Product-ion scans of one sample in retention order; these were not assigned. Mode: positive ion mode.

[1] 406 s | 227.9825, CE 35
BIG PEAKS (>40%): 186.9121

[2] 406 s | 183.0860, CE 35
BIG PEAKS (>40%): 146.9758 165.0457
MID-SIZE PEAKS (10-40%): 128.9904
SMALL PEAKS (<10%): 98.9152 104.9676 159.8244

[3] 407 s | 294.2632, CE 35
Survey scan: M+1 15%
BIG PEAKS (>40%): 249.1110
MID-SIZE PEAKS (10-40%): 276.1539
SMALL PEAKS (<10%): 252.9201

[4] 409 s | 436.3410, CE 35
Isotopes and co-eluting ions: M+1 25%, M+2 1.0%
BIG PEAKS (>40%): 392.1109
MID-SIZE PEAKS (10-40%): 391.1733
SMALL PEAKS (<10%): 418.7771 430.9074

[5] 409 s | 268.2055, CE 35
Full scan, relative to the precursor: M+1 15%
BIG PEAKS (>40%): 182.1068 196.1284 197.1852
MID-SIZE PEAKS (10-40%): 183.1669 184.0601 210.1051 214.2366 226.9910 240.2480
SMALL PEAKS (<10%): 106.9926 129.9906 156.0100 158.1388 168.0961 180.9579 202.2059 211.1350 212.1060 249.8782 266.3118

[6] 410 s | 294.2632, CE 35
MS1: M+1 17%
BIG PEAKS (>40%): 249.0523
SMALL PEAKS (<10%): 252.9823

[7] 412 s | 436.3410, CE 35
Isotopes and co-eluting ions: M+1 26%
BIG PEAKS (>40%): 392.1372
MID-SIZE PEAKS (10-40%): 391.3159
SMALL PEAKS (<10%): 363.9597 396.0218 419.4918

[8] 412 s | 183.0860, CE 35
BIG PEAKS (>40%): 141.8193
MID-SIZE PEAKS (10-40%): 146.9735 165.0259

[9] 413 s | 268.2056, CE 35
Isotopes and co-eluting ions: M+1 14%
BIG PEAKS (>40%): 182.1143 196.0816 197.0642
MID-SIZE PEAKS (10-40%): 129.9890 167.9417 183.1225 184.0228 210.1170 211.0682 212.0393 214.1815 226.9711 266.2639
SMALL PEAKS (<10%): 131.0243 142.9375 155.9717 167.1545 169.0289 169.8873 198.2111 202.1007 224.1652 226.2853 250.1062 251.1209 252.2438 253.2115

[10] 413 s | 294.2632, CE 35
BIG PEAKS (>40%): 249.1169
SMALL PEAKS (<10%): 275.9709

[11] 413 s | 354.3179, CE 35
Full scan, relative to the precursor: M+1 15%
BIG PEAKS (>40%): 313.3055 331.1235
SMALL PEAKS (<10%): 295.2260

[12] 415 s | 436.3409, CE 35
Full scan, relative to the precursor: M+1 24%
BIG PEAKS (>40%): 392.1579
MID-SIZE PEAKS (10-40%): 391.2320
SMALL PEAKS (<10%): 363.8157 381.9843

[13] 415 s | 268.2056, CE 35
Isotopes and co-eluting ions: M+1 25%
BIG PEAKS (>40%): 182.0093 196.0439 197.1385
MID-SIZE PEAKS (10-40%): 168.1349 179.9652 183.0368 184.1095 210.1477 212.0511 226.9261
SMALL PEAKS (<10%): 118.1096 129.9787 167.0080 170.1542 211.1660 238.2859 240.1618 253.1675 266.3273

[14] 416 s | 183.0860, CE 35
BIG PEAKS (>40%): 146.8954 164.9941
SMALL PEAKS (<10%): 104.8966 129.0170

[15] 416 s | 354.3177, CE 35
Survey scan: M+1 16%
BIG PEAKS (>40%): 313.3584 331.1213
MID-SIZE PEAKS (10-40%): 312.7537
SMALL PEAKS (<10%): 295.3061 336.2155

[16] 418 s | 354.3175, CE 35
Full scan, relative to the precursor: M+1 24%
BIG PEAKS (>40%): 313.3080
MID-SIZE PEAKS (10-40%): 331.0778
SMALL PEAKS (<10%): 326.3293

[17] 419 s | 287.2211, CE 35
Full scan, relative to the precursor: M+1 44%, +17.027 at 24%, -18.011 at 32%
BIG PEAKS (>40%): 203.1221 224.9814 269.1382
MID-SIZE PEAKS (10-40%): 134.8862 152.8076 227.0569 235.0640 244.8631 245.9917 259.2347
SMALL PEAKS (<10%): 108.9372 119.0155 129.0834 137.1002 156.8867 161.1762 163.0605 177.0407 186.1456 186.8489 201.0877 241.0702 270.0027 272.9441

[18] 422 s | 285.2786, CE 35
BIG PEAKS (>40%): 203.0508 269.1539
MID-SIZE PEAKS (10-40%): 136.0742 241.1038 245.8499 259.1455
SMALL PEAKS (<10%): 124.9325 135.1268 146.0494 171.1178 189.1558 200.9054 211.8668 223.0233 227.1753 230.8666 243.7662 246.9953 255.2625 255.9802 259.8411 270.0954

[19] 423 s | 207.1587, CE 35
BIG PEAKS (>40%): 133.0341 150.9602
MID-SIZE PEAKS (10-40%): 88.9351 145.0370 189.0004
SMALL PEAKS (<10%): 160.9806 165.9102 179.0424

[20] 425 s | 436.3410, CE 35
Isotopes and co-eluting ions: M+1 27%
BIG PEAKS (>40%): 391.0257

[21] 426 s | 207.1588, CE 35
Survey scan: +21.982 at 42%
BIG PEAKS (>40%): 132.9852 151.1087
MID-SIZE PEAKS (10-40%): 88.8953 145.0649 189.0509

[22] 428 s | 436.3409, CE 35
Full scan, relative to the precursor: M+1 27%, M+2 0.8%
BIG PEAKS (>40%): 391.0288

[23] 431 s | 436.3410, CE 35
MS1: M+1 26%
BIG PEAKS (>40%): 391.0912

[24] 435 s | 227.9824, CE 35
BIG PEAKS (>40%): 186.8552

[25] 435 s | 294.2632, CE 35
BIG PEAKS (>40%): 249.0636
SMALL PEAKS (<10%): 253.0096 276.0560

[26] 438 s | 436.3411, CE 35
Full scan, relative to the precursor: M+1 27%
BIG PEAKS (>40%): 391.4445 392.1902
SMALL PEAKS (<10%): 363.9063

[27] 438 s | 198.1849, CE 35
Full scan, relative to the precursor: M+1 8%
BIG PEAKS (>40%): 68.9138 80.9046 82.9313 96.9733
MID-SIZE PEAKS (10-40%): 67.0366 85.9198 92.9411 94.9750 99.9646 108.9863 111.0405 114.0131 120.8588 125.0270 128.0198 142.0999 156.1524 156.9154 163.1319 180.0856
SMALL PEAKS (<10%): 84.9745 95.9352 110.0579 122.9945 138.9979 169.9902 180.9376 183.0098

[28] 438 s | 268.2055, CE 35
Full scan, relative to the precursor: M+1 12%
BIG PEAKS (>40%): 182.1223 196.1021
MID-SIZE PEAKS (10-40%): 130.0397 167.9480 183.0431 184.0230 197.1686 210.1795 211.1507 212.0471 214.1529 226.8313 240.1052 250.1017
SMALL PEAKS (<10%): 144.0942 170.0037 181.1788 198.0894 225.0534 253.1948 266.2664

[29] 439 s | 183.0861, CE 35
BIG PEAKS (>40%): 146.9808 165.0308
MID-SIZE PEAKS (10-40%): 128.9467
SMALL PEAKS (<10%): 104.8584 159.8085

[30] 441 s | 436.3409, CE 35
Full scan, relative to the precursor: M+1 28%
BIG PEAKS (>40%): 392.1570
MID-SIZE PEAKS (10-40%): 391.2182
SMALL PEAKS (<10%): 395.7737

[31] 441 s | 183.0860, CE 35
BIG PEAKS (>40%): 141.8790
MID-SIZE PEAKS (10-40%): 146.9499 165.0124

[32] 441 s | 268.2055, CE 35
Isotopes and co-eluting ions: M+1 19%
BIG PEAKS (>40%): 182.0125 196.1343 197.1527
MID-SIZE PEAKS (10-40%): 183.1347 212.0460 240.1795 266.2723
SMALL PEAKS (<10%): 106.9294 130.0524 131.0216 144.0694 166.8975 168.0669 170.0369 184.1099 195.1069 198.1119 211.1244 214.0831 226.9945

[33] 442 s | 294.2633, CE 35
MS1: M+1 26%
BIG PEAKS (>40%): 249.0189
SMALL PEAKS (<10%): 252.8924

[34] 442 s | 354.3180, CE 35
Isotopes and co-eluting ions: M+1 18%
BIG PEAKS (>40%): 313.1944 331.0225
SMALL PEAKS (<10%): 295.0789

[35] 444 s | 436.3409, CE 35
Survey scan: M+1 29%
BIG PEAKS (>40%): 392.1290
MID-SIZE PEAKS (10-40%): 391.1288

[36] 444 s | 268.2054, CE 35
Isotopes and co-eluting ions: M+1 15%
BIG PEAKS (>40%): 182.0218 196.1333
MID-SIZE PEAKS (10-40%): 130.0635 170.0469 183.1034 184.0640 197.1122 198.1339 210.1298 212.1237 214.2362
SMALL PEAKS (<10%): 131.0214 143.9494 167.0112 168.0657 202.2565 211.2339 225.2466 227.0135 238.2447 240.0833 266.3141

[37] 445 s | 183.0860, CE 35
BIG PEAKS (>40%): 141.8201
MID-SIZE PEAKS (10-40%): 146.9720 164.9974

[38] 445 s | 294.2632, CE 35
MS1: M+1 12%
BIG PEAKS (>40%): 249.1104

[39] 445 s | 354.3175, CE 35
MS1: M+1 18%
BIG PEAKS (>40%): 313.2734 331.0593
MID-SIZE PEAKS (10-40%): 326.3702
SMALL PEAKS (<10%): 295.1903 336.2401 338.9644

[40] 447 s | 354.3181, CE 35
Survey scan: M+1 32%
BIG PEAKS (>40%): 313.2345 331.0931
MID-SIZE PEAKS (10-40%): 326.3812
SMALL PEAKS (<10%): 336.2158

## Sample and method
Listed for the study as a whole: Petroselinum crispum, blank sample
Instrument: LTQ-FT (Thermo Fisher Scientific)
This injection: cultivar: Paramount; organism: Petroselinum crispum; tissue: root; treatment: cultivation shelf grown, 34S labeled
Study: LC-MS analysis of parsley
